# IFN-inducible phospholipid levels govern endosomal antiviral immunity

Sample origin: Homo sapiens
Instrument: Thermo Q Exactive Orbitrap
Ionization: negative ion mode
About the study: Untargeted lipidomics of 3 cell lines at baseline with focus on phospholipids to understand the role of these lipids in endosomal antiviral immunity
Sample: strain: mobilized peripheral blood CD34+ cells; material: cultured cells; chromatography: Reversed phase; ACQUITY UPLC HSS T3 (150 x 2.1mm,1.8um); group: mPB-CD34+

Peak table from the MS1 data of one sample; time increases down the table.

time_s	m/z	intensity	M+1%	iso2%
151	163.062	7.8e3	-	-
151	238.120	5.1e3	-	-
151	285.208	4.0e3	-	-
152	190.099	2.4e4	-	-
152	159.067	1.2e4	-	-
152	157.061	7.0e3	-	-
152	379.949	4.5e3	-	-
152	295.265	4.1e3	-	-
152	153.103	3.0e4	-	-
152	355.851	5.9e3	-	-
152	160.976	5.4e3	-	-
152	255.248	5.2e3	-	-
152	202.109	4.6e3	-	-
152	378.951	3.8e3	-	-
153	377.916	8.0e3	-	-
153	158.072	4.4e3	-	-
153	183.067	4.2e3	-	-
153	246.982	3.9e3	-	-
153	264.136	3.9e3	-	-
153	240.944	3.7e3	-	-
153	194.938	5.6e3	-	-
153	242.185	4.2e3	-	-
153	399.981	3.9e3	-	-
154	513.257	4.5e3	-	-
154	274.888	4.2e3	-	-
154	268.237	4.1e3	-	-
154	150.001	2.7e4	-	-
154	393.964	4.5e3	-	-
155	385.966	4.1e3	-	-
155	192.911	3.7e3	-	-
155	223.146	6.0e3	-	-
155	273.847	4.4e3	-	-
155	198.906	4.1e3	-	-
156	207.125	4.1e3	-	-
156	202.903	4.3e3	-	-
156	392.967	3.8e3	-	-
157	205.098	5.5e3	-	-
157	266.152	5.2e3	-	-
157	205.160	4.3e3	-	-
157	240.909	4.0e3	-	-
158	249.150	3.8e3	-	-
158	271.193	1.0e4	-	-
158	164.046	4.8e3	-	-
158	611.147	4.2e3	-	-
159	458.922	4.1e3	-	-
159	191.094	1.1e4	-	-
159	199.098	6.8e3	-	-
159	209.093	6.5e3	-	-
159	195.078	5.5e3	-	-
159	238.871	4.9e3	-	-
159	216.115	4.6e3	-	-
159	165.078	4.3e3	-	-
159	151.070	4.2e3	-	-
159	196.098	3.7e3	-	-
160	176.083	2.1e4	-	-
160	241.040	8.2e3	-	-
160	243.034	7.3e3	-	-
160	178.062	5.6e3	-	-
160	153.092	5.3e3	-	-
160	281.897	3.7e3	-	-
161	211.095	2.9e4	-	-
161	287.083	2.5e4	-	-
161	306.053	2.2e4	-	-
161	203.024	2.0e4	-	-
161	321.066	1.9e4	-	-
161	305.055	1.3e4	-	-
161	285.121	1.1e4	-	-
161	271.105	6.7e3	-	-
161	224.028	6.4e3	-	-
161	273.067	6.2e3	-	-
161	153.103	3.2e4	14	-
161	197.093	1.7e4	-	-
161	262.063	9.1e3	-	-
161	233.105	5.5e3	-	-
161	383.101	4.8e3	-	-
161	259.050	4.5e3	-	-
161	284.163	4.2e3	-	-
161	314.898	4.1e3	-	-
161	228.161	4.1e3	-	-
161	232.121	4.1e3	-	-
161	204.941	3.8e3	-	-
162	171.067	1.3e4	-	-
162	157.051	1.0e4	-	-
162	207.114	8.3e3	-	-
162	224.141	8.1e3	-	-
162	235.121	7.7e3	-	-
162	206.981	6.1e3	-	-
162	1265.984	5.4e3	-	-
162	198.078	4.8e3	-	-
162	223.109	4.7e3	-	-
162	177.067	4.1e3	-	-
163	203.991	1.2e4	-	-
163	204.114	1.2e4	-	-
163	173.082	7.7e3	-	-
163	262.157	5.9e3	-	-
163	243.136	5.0e3	-	-
163	168.920	4.8e3	-	-
163	264.136	3.8e3	-	-
163	227.208	3.7e3	-	-
163	190.888	3.7e3	-	-
